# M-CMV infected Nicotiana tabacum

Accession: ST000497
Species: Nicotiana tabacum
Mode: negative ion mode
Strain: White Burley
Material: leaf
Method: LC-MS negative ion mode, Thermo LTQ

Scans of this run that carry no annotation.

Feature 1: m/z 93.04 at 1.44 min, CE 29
dominant (above 60% of base peak): 92.72 | trace (below 5%): 62.01,89.97

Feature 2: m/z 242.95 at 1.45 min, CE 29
dominant (above 60% of base peak): 162.87,170.92 | minor (5-25%): 96.88,163.87,171.94,199.99 | trace (below 5%): 110.82,199.29

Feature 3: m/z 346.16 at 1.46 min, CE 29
dominant (above 60% of base peak): 210.99 | trace (below 5%): 212.02

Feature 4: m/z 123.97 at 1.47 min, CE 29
dominant (above 60% of base peak): 61.75,79.60 | minor (5-25%): 104.86,123.93 | trace (below 5%): 91.80,103.77

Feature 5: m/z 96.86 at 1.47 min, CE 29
dominant (above 60% of base peak): 96.61 | trace (below 5%): 52.77

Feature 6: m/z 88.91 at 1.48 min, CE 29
dominant (above 60% of base peak): 88.75 | trace (below 5%): 70.89

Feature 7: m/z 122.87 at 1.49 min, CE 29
dominant (above 60% of base peak): 122.85 | minor (5-25%): 59.75,77.82,104.90 | trace (below 5%): 58.68,80.05,93.88,94.76,103.97

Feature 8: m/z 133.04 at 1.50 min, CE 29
dominant (above 60% of base peak): 132.96 | trace (below 5%): 114.96

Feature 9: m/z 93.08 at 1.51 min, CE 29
dominant (above 60% of base peak): 92.72 | minor (5-25%): 91.80

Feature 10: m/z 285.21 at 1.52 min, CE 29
dominant (above 60% of base peak): 241.10 | minor (5-25%): 242.06 | trace (below 5%): 267.16

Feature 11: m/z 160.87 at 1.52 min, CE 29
dominant (above 60% of base peak): 116.70 | minor (5-25%): 96.89,130.87,132.83,160.96 | trace (below 5%): 88.90,100.96,112.80,129.96,142.72

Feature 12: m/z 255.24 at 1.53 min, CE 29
dominant (above 60% of base peak): 255.25 | major (25-60%): 211.02,237.15 | minor (5-25%): 113.97,182.16,192.02,209.87,235.95,241.83,242.79 | trace (below 5%): 97.03,122.70,124.11,129.76,141.87,149.87,155.32,166.07,171.94,183.27,184.03,192.95,196.32,208.36,212.09,219.12,221.05,223.10,224.22,226.24,228.95,232.38,237.92,239.21,240.71,246.12

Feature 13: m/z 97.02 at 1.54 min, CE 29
dominant (above 60% of base peak): 96.67 | trace (below 5%): 52.78

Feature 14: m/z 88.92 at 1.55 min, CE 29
dominant (above 60% of base peak): 88.74 | minor (5-25%): 88.02

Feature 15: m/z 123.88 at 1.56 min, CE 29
dominant (above 60% of base peak): 61.67 | major (25-60%): 79.84 | minor (5-25%): 79.05,104.81,123.95 | trace (below 5%): 104.07

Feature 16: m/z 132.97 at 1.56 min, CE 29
dominant (above 60% of base peak): 132.93 | trace (below 5%): 114.91

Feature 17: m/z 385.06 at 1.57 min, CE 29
dominant (above 60% of base peak): 222.89

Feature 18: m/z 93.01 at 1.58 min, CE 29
dominant (above 60% of base peak): 92.81 | trace (below 5%): 72.93,90.07,91.13

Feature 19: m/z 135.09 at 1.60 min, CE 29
dominant (above 60% of base peak): 133.91 | minor (5-25%): 134.92

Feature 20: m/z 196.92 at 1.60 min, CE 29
dominant (above 60% of base peak): 61.72 | trace (below 5%): 152.88

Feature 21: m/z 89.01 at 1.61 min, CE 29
dominant (above 60% of base peak): 88.75 | minor (5-25%): 87.77

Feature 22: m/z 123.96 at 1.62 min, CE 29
dominant (above 60% of base peak): 61.68,79.62 | minor (5-25%): 103.89,104.91,123.75 | trace (below 5%): 91.66

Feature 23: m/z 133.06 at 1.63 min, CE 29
dominant (above 60% of base peak): 132.98 | trace (below 5%): 114.89

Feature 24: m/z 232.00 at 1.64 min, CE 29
dominant (above 60% of base peak): 214.03 | major (25-60%): 186.01 | minor (5-25%): 215.11 | trace (below 5%): 128.96

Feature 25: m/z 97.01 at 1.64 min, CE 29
dominant (above 60% of base peak): 96.70 | trace (below 5%): 52.65

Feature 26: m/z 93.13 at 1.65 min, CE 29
dominant (above 60% of base peak): 92.82 | trace (below 5%): 60.83,73.98

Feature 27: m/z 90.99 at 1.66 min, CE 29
dominant (above 60% of base peak): 90.81 | trace (below 5%): 59.92,89.22

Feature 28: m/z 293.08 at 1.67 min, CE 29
dominant (above 60% of base peak): 130.97 | minor (5-25%): 100.81,112.96,131.94,172.92,249.07 | trace (below 5%): 88.77,118.87,139.01,142.89,178.92,180.09,236.26

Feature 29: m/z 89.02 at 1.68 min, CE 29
dominant (above 60% of base peak): 88.85 | trace (below 5%): 74.73

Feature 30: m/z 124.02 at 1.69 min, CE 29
dominant (above 60% of base peak): 61.68,79.62 | minor (5-25%): 123.93 | trace (below 5%): 91.77,104.80

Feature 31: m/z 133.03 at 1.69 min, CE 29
dominant (above 60% of base peak): 132.81 | trace (below 5%): 86.90,87.91,88.94,101.09,103.94,113.95,114.91

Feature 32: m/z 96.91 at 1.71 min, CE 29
dominant (above 60% of base peak): 96.69 | trace (below 5%): 52.78

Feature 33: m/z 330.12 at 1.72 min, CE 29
dominant (above 60% of base peak): 312.14 | trace (below 5%): 313.17

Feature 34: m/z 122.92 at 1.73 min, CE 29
dominant (above 60% of base peak): 122.80 | minor (5-25%): 59.15 | trace (below 5%): 59.89,71.02,77.79,94.82,103.91,104.91,108.00

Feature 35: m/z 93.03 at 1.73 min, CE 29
dominant (above 60% of base peak): 92.81 | minor (5-25%): 91.77

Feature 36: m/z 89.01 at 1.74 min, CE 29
dominant (above 60% of base peak): 88.80 | trace (below 5%): 70.92

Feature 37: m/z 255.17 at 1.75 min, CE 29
dominant (above 60% of base peak): 237.24,255.25 | minor (5-25%): 126.91,193.13,195.12,209.11,209.89,210.89,211.92,225.14,227.15,235.78,238.69,241.16,245.22 | trace (below 5%): 97.03,128.94,142.11,149.24,167.03,182.19,183.06,191.04,191.94,194.16,195.94,199.15,217.08,218.42,222.95,226.23,228.48,233.95,242.40,248.97

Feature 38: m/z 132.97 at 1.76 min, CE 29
dominant (above 60% of base peak): 132.91 | trace (below 5%): 114.94

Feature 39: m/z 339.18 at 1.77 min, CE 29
dominant (above 60% of base peak): 207.06 | minor (5-25%): 208.12 | trace (below 5%): 112.72,130.93,148.96,160.81

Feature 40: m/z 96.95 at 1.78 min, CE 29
dominant (above 60% of base peak): 96.67 | trace (below 5%): 52.74,68.98
